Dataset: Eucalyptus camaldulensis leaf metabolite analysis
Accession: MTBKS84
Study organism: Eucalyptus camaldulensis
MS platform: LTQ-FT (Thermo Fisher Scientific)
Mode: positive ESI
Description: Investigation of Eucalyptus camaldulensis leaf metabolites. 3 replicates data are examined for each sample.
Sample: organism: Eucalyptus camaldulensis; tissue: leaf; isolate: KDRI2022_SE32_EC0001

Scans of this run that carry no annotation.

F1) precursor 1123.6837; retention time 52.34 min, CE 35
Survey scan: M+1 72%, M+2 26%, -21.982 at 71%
994.639:71 1037.653:39 1065.667:999 1095.657:32 1105.671:237

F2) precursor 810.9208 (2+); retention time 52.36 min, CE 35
666.093:135 680.071:514 681.009:39 722.673:132 727.677:42 736.599:999 737.461:74 787.863:102 788.483:77 793.189:67 994.408:44 1065.472:85 1066.430:44 1164.526:169 1165.581:102 1221.574:66 1222.600:50

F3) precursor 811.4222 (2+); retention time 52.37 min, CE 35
665.823:53 666.594:127 679.865:175 680.520:409 722.687:145 736.675:999 737.476:242 788.238:183 789.032:48 793.718:94 802.064:48 1065.524:58 1066.492:53 1164.512:117 1165.561:152 1166.552:49 1221.540:55 1222.556:66

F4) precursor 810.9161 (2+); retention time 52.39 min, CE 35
665.894:104 666.602:58 679.874:319 680.546:229 722.428:85 723.036:85 728.148:49 736.587:999 737.446:61 788.156:182 793.241:88 801.667:36 994.455:43 1065.505:79 1164.578:179 1165.583:84 1221.565:72 1222.575:36

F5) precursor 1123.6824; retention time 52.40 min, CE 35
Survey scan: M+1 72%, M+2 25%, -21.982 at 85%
994.606:73 1037.667:38 1065.643:999 1066.615:37 1095.637:32 1105.661:238

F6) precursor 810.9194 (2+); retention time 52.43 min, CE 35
666.078:153 679.804:307 680.447:281 722.437:106 723.087:73 727.719:60 736.595:999 737.456:92 787.895:115 788.523:101 793.313:91 801.575:42 994.474:49 1065.491:79 1066.503:45 1164.552:188 1165.562:110 1221.586:82

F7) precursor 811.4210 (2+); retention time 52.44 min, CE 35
665.870:66 666.587:82 680.117:469 680.992:99 722.686:132 727.796:42 736.643:999 737.511:161 788.177:174 793.234:62 794.053:44 801.754:56 1065.498:64 1066.526:46 1164.542:149 1165.597:111 1221.576:56 1222.609:42

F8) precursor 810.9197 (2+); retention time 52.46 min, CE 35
666.045:118 679.807:307 680.473:267 722.626:109 727.645:42 736.585:999 737.483:88 788.082:175 793.256:73 801.652:32 994.440:36 1065.476:74 1066.533:48 1164.547:163 1165.564:96 1221.559:71 1222.541:37

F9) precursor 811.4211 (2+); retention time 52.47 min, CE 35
666.211:145 667.018:44 680.165:509 681.023:136 722.767:147 727.841:54 736.717:999 737.545:213 787.847:50 788.567:185 793.315:50 802.140:54 1065.484:59 1066.603:53 1164.533:147 1165.557:135 1221.572:55 1222.592:63

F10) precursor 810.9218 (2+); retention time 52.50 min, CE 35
665.875:161 666.585:77 679.821:513 680.441:417 722.646:246 728.014:72 736.396:999 737.031:869 787.917:160 788.584:183 793.265:155 994.450:70 1065.521:131 1066.618:52 1164.546:266 1165.556:159 1221.563:121 1222.575:82

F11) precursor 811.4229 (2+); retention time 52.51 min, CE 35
666.173:138 680.172:510 681.070:75 722.723:136 727.758:47 736.649:999 737.523:174 787.909:92 788.627:138 793.633:84 801.772:52 1065.487:59 1066.538:46 1164.557:135 1165.549:117 1166.555:35 1221.585:59 1222.594:53

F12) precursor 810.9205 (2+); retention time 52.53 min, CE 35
666.067:159 679.835:322 680.493:246 722.378:82 723.121:75 727.655:50 736.606:999 737.481:77 788.117:179 793.558:69 801.656:34 994.503:48 1065.568:100 1066.591:36 1164.556:165 1165.556:86 1221.589:91 1222.635:44

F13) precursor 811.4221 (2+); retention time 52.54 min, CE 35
666.200:123 680.213:498 681.055:97 722.766:116 728.160:39 736.735:999 737.549:206 788.322:165 789.091:53 793.985:61 801.798:38 1065.502:58 1066.504:47 1164.571:122 1165.561:129 1166.564:43 1221.562:45 1222.605:64

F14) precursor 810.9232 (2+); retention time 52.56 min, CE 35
665.795:65 666.499:84 679.821:316 680.435:288 722.725:145 727.694:44 736.605:999 737.480:102 788.111:171 792.869:40 793.553:71 801.735:46 1065.499:90 1066.487:43 1164.550:197 1165.628:104 1221.618:63 1222.647:40

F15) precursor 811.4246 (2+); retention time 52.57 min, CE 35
666.220:140 680.207:517 681.052:95 722.752:132 736.710:999 737.526:183 788.282:171 789.062:55 793.251:51 794.003:57 802.105:53 1065.511:65 1066.539:59 1164.621:124 1165.543:144 1166.575:50 1221.638:53 1222.613:55

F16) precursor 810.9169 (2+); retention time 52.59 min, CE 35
665.879:90 666.606:64 679.858:367 680.501:232 722.656:151 736.579:999 737.457:74 787.900:116 788.521:105 793.246:74 801.777:42 994.474:41 1065.459:78 1066.539:46 1164.502:192 1165.567:104 1221.572:77 1222.598:56

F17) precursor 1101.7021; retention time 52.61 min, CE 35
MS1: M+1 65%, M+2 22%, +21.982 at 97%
339.262:61 485.325:178 486.333:80 504.282:51 598.355:36 607.345:98 632.314:32 647.297:304 665.286:999 745.355:35 891.373:70 892.392:54 970.551:46 988.518:41 1043.405:177 1073.573:35 1083.599:310

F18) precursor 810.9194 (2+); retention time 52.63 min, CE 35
666.185:152 679.891:310 680.503:249 722.608:130 728.117:43 736.611:999 737.509:49 788.134:184 793.179:74 801.651:34 994.494:38 1065.536:75 1066.512:32 1164.514:169 1165.568:91 1221.577:74 1222.622:46

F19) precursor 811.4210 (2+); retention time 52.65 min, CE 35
666.189:125 680.154:482 681.057:91 722.724:135 727.821:40 736.691:999 737.528:165 788.225:178 789.025:42 793.251:65 794.061:48 801.814:50 1065.495:64 1066.478:45 1164.567:141 1165.575:116 1221.617:60 1222.658:49

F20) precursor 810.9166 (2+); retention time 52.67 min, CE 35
665.871:144 666.523:128 679.867:566 680.510:361 722.680:242 727.800:69 736.388:999 737.003:668 788.108:289 793.194:135 793.966:55 994.442:67 1065.469:120 1066.531:58 1164.518:285 1165.569:153 1221.546:138 1222.587:69

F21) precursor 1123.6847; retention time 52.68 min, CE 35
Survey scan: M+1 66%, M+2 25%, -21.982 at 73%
994.607:74 1037.614:43 1065.620:999 1066.696:31 1095.733:33 1105.675:243

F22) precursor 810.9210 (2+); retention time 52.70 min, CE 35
665.832:88 666.443:78 680.087:519 680.971:53 722.394:82 723.022:68 727.786:57 736.603:999 737.463:80 788.143:177 793.080:74 994.468:46 1065.455:83 1066.485:43 1164.554:159 1165.593:107 1221.546:74 1222.675:43

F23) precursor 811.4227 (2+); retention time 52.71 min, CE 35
666.141:137 666.911:35 679.836:236 680.555:344 722.719:117 727.765:54 736.689:999 737.510:156 788.177:162 788.982:51 793.663:81 801.790:46 1065.503:63 1066.503:45 1164.573:151 1165.578:112 1221.602:58 1222.629:59

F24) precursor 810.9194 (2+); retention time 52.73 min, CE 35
665.856:132 666.526:114 680.065:879 680.948:90 722.404:148 723.023:119 727.717:72 736.367:999 737.015:774 787.863:183 788.546:159 793.125:128 1065.512:123 1066.559:79 1164.561:288 1165.610:139 1221.550:112 1222.635:84

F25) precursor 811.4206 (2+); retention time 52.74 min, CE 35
666.206:121 680.170:536 681.048:104 723.042:123 727.827:45 736.718:999 737.524:191 788.208:182 789.010:64 793.352:62 794.131:56 801.825:51 1065.551:61 1066.539:62 1164.539:127 1165.583:129 1221.618:56 1222.611:46

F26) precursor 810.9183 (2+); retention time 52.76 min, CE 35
666.107:229 679.892:551 680.508:378 722.402:135 723.099:115 727.697:91 736.378:999 736.994:773 788.136:288 793.600:116 801.659:66 994.502:72 1065.495:128 1066.502:56 1164.542:300 1165.579:169 1221.558:127 1222.599:71

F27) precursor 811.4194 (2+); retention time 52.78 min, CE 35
666.208:138 680.227:521 680.967:139 723.210:153 728.089:63 736.752:999 737.498:345 788.336:178 789.043:73 793.386:49 794.009:54 802.038:72 1065.541:54 1066.542:65 1164.577:107 1165.594:184 1166.590:53 1222.601:91

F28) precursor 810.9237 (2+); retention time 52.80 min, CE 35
665.887:150 666.510:100 679.828:499 680.520:345 722.620:214 727.733:75 736.395:999 737.024:692 787.930:213 788.593:121 792.865:71 793.620:105 801.706:58 1065.462:118 1164.501:263 1165.609:145 1221.548:101 1222.609:61

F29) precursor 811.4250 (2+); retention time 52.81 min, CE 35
665.889:52 666.514:118 679.828:208 680.511:444 723.022:177 728.035:61 736.709:999 737.483:258 788.265:168 789.062:64 793.278:71 794.080:60 1065.540:54 1066.552:60 1164.540:127 1165.598:139 1221.670:49 1222.624:66

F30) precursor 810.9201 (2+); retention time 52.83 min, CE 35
665.889:123 666.521:96 679.816:491 680.426:411 722.641:190 727.640:82 736.368:999 737.025:740 787.895:175 788.521:148 793.126:146 994.442:60 1065.477:126 1066.507:64 1164.558:271 1165.569:153 1221.668:104 1222.639:57

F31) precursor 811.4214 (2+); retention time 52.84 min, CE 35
666.165:128 679.889:262 680.583:270 722.670:128 728.123:38 736.639:999 737.495:131 788.162:163 793.221:69 794.055:39 801.760:62 994.503:39 1065.509:65 1066.501:38 1164.522:155 1165.528:107 1221.552:54 1222.543:45

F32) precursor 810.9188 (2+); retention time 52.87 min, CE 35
666.134:151 679.862:345 680.515:238 722.650:142 727.778:33 736.581:999 737.453:75 788.095:184 793.239:93 801.605:35 994.503:41 1065.480:83 1066.483:38 1164.544:200 1165.544:96 1221.550:71 1222.550:47

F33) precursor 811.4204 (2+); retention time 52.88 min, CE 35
665.846:70 666.574:80 680.144:507 680.987:62 722.674:127 728.169:45 736.657:999 737.507:149 787.861:86 788.624:120 793.198:66 794.089:48 801.787:67 1065.467:67 1164.530:149 1165.561:110 1221.574:62 1222.586:46

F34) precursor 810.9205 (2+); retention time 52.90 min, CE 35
666.092:139 680.059:544 680.943:58 722.400:76 723.026:69 727.620:50 736.601:999 737.470:96 788.144:165 793.263:69 801.656:34 994.506:48 1065.479:80 1066.524:35 1164.527:181 1165.562:88 1221.561:65 1222.588:40

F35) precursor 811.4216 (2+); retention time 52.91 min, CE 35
666.171:148 680.159:510 681.056:88 722.513:73 723.139:90 727.766:45 736.672:999 737.503:149 788.233:196 793.425:49 794.060:49 801.784:53 1065.499:63 1066.548:44 1164.543:150 1165.572:119 1221.585:57 1222.602:50

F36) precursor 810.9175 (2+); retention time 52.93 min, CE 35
665.887:80 666.512:81 679.852:322 680.491:231 722.639:123 727.930:57 736.632:999 788.158:165 793.215:82 801.799:32 994.531:40 1065.491:75 1066.529:35 1164.541:164 1165.593:82 1221.563:70 1222.608:39

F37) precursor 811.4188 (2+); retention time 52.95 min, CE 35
665.906:102 666.609:122 679.872:321 680.539:532 722.892:226 727.810:58 736.361:618 737.060:999 787.910:77 788.531:214 793.310:112 802.148:57 1065.515:95 1066.550:62 1164.522:217 1165.560:158 1221.572:79 1222.625:70

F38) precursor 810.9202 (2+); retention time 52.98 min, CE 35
308.190:36 666.089:119 679.866:329 680.520:240 722.397:80 723.049:66 727.830:64 736.605:999 737.485:100 788.147:166 793.225:74 801.723:40 1065.477:71 1066.513:45 1164.561:164 1165.543:99 1221.519:56 1222.574:49

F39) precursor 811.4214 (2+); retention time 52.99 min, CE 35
666.182:110 679.848:210 680.501:430 722.754:119 723.485:57 736.735:999 737.535:202 788.249:189 789.078:54 793.633:82 802.046:53 1065.457:58 1066.513:59 1164.554:120 1165.592:139 1166.578:41 1221.608:54 1222.579:65

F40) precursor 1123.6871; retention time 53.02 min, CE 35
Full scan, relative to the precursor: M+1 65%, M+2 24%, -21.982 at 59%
994.578:79 1037.599:38 1065.628:999 1095.645:32 1105.621:260

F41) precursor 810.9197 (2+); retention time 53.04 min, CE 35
665.865:85 666.549:62 680.081:506 681.156:31 722.705:163 727.759:45 736.596:999 737.455:57 788.128:182 793.198:85 994.484:42 1065.497:77 1066.545:36 1164.535:181 1165.581:94 1221.609:77 1222.598:41

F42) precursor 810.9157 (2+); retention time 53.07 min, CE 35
665.864:80 666.492:61 680.051:532 722.696:162 728.130:45 736.574:999 737.455:77 787.881:100 788.572:97 793.239:77 801.634:37 994.459:49 1065.445:78 1066.569:38 1164.517:171 1165.549:89 1221.559:76 1222.622:38

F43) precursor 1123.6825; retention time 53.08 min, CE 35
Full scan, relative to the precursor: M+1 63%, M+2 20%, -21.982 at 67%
994.594:74 1037.636:40 1065.638:999 1066.682:38 1095.666:32 1105.660:246

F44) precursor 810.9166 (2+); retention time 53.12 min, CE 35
308.244:35 666.108:211 679.840:508 680.491:386 722.662:225 727.892:85 736.384:999 737.005:695 788.142:296 793.521:118 801.589:53 994.474:71 1065.493:115 1066.535:53 1164.523:280 1165.561:123 1221.570:125 1222.595:74

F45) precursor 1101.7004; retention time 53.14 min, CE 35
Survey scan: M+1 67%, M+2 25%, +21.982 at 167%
339.253:49 485.321:181 486.311:47 504.241:40 514.306:36 607.426:89 632.239:34 647.286:247 665.296:999 745.315:33 891.408:44 892.369:62 970.476:49 988.398:42 1043.468:172 1083.614:247

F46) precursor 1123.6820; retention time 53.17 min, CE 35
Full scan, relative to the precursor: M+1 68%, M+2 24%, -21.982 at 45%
994.617:71 1037.596:40 1065.635:999 1066.724:43 1095.624:33 1105.664:236

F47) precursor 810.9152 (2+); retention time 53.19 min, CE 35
665.889:160 666.519:106 680.049:856 681.042:67 722.635:223 727.879:82 736.381:999 737.017:720 788.126:279 792.843:65 793.588:136 801.667:78 1065.479:134 1066.524:60 1164.543:258 1165.573:152 1221.529:123 1222.626:66

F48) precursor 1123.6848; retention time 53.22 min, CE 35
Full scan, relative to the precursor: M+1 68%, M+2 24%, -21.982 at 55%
994.641:69 1037.656:40 1065.619:999 1066.650:35 1095.659:37 1105.660:245

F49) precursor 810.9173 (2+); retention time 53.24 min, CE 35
666.081:241 680.077:884 681.069:73 722.402:154 723.028:134 727.666:104 736.350:999 737.006:821 787.872:174 788.630:179 793.173:116 994.437:73 1065.472:133 1066.522:70 1164.550:306 1165.551:175 1221.564:138 1222.568:87

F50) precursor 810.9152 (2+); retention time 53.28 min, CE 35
665.925:102 666.561:49 680.058:596 681.038:55 722.644:153 727.758:51 736.565:999 737.448:109 788.122:202 793.192:83 801.660:39 994.520:43 1065.482:87 1066.491:48 1164.496:203 1165.594:83 1221.544:89 1222.619:53

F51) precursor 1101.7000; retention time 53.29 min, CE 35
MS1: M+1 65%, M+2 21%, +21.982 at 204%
339.211:57 372.323:40 485.329:154 486.300:74 607.298:110 632.272:33 647.341:249 665.353:999 745.340:39 891.371:39 892.291:60 970.362:53 988.516:34 1043.475:190 1083.490:224

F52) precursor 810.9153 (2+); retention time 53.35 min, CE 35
665.878:83 666.538:69 679.871:330 680.507:223 722.420:88 723.039:75 727.708:54 736.594:999 737.464:80 788.146:180 792.853:37 793.681:73 994.488:36 1065.495:71 1164.557:176 1165.574:95 1221.585:80 1222.589:45

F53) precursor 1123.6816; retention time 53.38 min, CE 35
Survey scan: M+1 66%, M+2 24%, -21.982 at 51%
994.610:87 1037.618:41 1065.628:999 1066.630:40 1095.653:33 1105.651:245

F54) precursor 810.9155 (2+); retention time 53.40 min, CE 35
308.209:45 666.097:246 680.052:790 680.906:112 722.627:215 727.979:71 736.351:999 736.999:726 788.121:250 793.093:175 801.634:95 994.451:69 1065.506:106 1066.455:56 1164.555:251 1165.564:171 1221.485:136 1222.603:75

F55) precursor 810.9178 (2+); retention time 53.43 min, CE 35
308.201:31 666.107:149 680.111:512 681.001:50 722.415:76 723.039:81 727.730:54 736.604:999 737.463:96 788.146:196 793.220:74 994.446:40 1065.484:68 1066.542:34 1164.510:168 1165.555:90 1221.596:73 1222.539:42

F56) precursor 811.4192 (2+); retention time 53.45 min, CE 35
666.154:135 680.164:497 681.040:91 722.743:128 736.669:999 737.529:183 787.829:73 788.581:137 793.181:67 794.092:53 802.081:51 1065.546:74 1066.518:48 1164.529:147 1165.574:119 1166.612:38 1221.574:55 1222.603:49

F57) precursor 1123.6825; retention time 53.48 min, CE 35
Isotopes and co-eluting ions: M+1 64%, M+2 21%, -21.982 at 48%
994.585:70 1037.600:37 1065.629:999 1066.601:34 1095.736:30 1105.673:240

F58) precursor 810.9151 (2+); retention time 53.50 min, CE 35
666.115:245 679.810:484 680.490:416 722.632:209 727.654:60 736.378:999 737.029:797 788.119:303 789.001:50 793.292:128 794.012:59 801.744:66 1065.498:110 1066.482:51 1164.573:267 1165.567:142 1221.581:127 1222.657:59

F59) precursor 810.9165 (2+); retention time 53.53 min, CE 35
666.102:145 680.086:506 680.981:55 722.361:85 723.012:82 727.642:39 736.577:999 737.457:81 788.123:187 793.397:104 801.709:32 994.468:40 1065.435:69 1066.496:46 1164.546:167 1165.597:89 1221.618:64 1222.585:42

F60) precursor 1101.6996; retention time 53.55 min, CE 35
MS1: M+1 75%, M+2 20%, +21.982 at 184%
339.281:62 391.364:30 485.276:134 486.165:119 598.404:34 607.304:75 647.243:262 665.362:999 891.414:63 892.321:80 970.331:35 988.302:33 1043.422:191 1073.653:47 1083.671:233

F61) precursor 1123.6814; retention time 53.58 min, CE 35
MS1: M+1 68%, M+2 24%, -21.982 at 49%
994.579:76 1037.641:41 1065.636:999 1066.696:34 1095.637:38 1105.663:250

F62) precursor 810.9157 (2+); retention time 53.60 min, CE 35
665.833:67 666.455:73 680.105:519 681.101:57 722.634:158 727.731:56 736.587:999 737.461:76 788.134:194 793.201:85 794.042:34 994.413:41 1065.484:80 1066.508:40 1164.560:192 1165.619:96 1221.586:85 1222.659:46

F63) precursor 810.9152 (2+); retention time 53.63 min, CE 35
666.063:138 679.825:277 680.501:273 722.678:153 727.646:41 736.600:999 737.447:73 788.072:167 793.243:90 801.702:39 994.495:40 1065.515:75 1066.505:34 1164.536:160 1165.572:82 1221.598:74 1222.586:45

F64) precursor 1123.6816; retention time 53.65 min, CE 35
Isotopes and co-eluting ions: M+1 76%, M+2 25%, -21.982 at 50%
994.575:73 1037.602:43 1065.624:999 1066.740:31 1095.648:32 1105.604:236

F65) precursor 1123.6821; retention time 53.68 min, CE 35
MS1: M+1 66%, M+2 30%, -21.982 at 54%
994.615:71 1037.619:41 1065.620:999 1066.625:34 1095.674:37 1105.676:234

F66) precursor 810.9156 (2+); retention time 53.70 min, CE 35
666.140:197 680.095:920 680.990:79 722.626:230 727.692:73 736.360:999 737.016:873 788.157:286 793.166:124 794.060:74 801.672:62 994.491:76 1065.484:134 1066.502:70 1164.548:306 1165.619:168 1221.586:115 1222.580:84

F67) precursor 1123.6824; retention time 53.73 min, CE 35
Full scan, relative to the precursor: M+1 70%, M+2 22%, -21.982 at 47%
994.618:68 1037.658:43 1065.633:999 1066.737:34 1105.671:222

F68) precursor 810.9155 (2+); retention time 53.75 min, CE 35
666.077:166 680.044:525 680.977:73 722.619:158 727.737:47 736.596:999 737.460:83 788.137:186 792.832:34 793.607:93 801.719:34 994.447:45 1065.482:87 1066.541:37 1164.509:178 1165.581:99 1221.612:66 1222.666:41

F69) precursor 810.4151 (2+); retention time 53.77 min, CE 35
666.050:134 679.825:290 680.473:281 722.743:161 727.683:43 736.575:999 737.416:134 787.928:129 788.685:71 793.191:95 793.980:48 801.725:38 994.448:46 1065.536:96 1164.533:182 1165.584:97 1221.557:86 1222.559:55

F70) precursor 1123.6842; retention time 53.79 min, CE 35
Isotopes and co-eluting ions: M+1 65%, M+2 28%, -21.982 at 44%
994.572:69 1037.622:40 1065.619:999 1066.647:33 1095.646:33 1105.701:239

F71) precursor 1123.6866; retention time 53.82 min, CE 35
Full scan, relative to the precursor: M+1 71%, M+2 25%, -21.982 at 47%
994.591:75 1037.658:43 1065.616:999 1066.717:37 1095.753:38 1105.686:241

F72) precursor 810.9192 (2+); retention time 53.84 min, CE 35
666.090:146 679.891:348 680.513:232 722.440:107 723.155:72 727.724:66 736.574:999 737.457:81 788.165:176 793.268:93 801.673:37 994.455:35 1065.506:78 1066.534:33 1164.591:168 1165.579:91 1221.566:77 1222.569:50

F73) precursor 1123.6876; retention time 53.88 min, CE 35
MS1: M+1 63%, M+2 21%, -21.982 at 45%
994.601:68 1037.646:40 1065.635:999 1066.649:34 1095.631:35 1105.659:250

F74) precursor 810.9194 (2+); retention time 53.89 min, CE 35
665.869:105 666.514:71 679.786:304 680.500:250 722.382:88 723.035:75 736.584:999 737.456:78 788.115:160 793.601:97 801.713:43 994.442:43 1065.510:73 1066.548:48 1164.504:166 1165.558:94 1221.583:75 1222.667:48
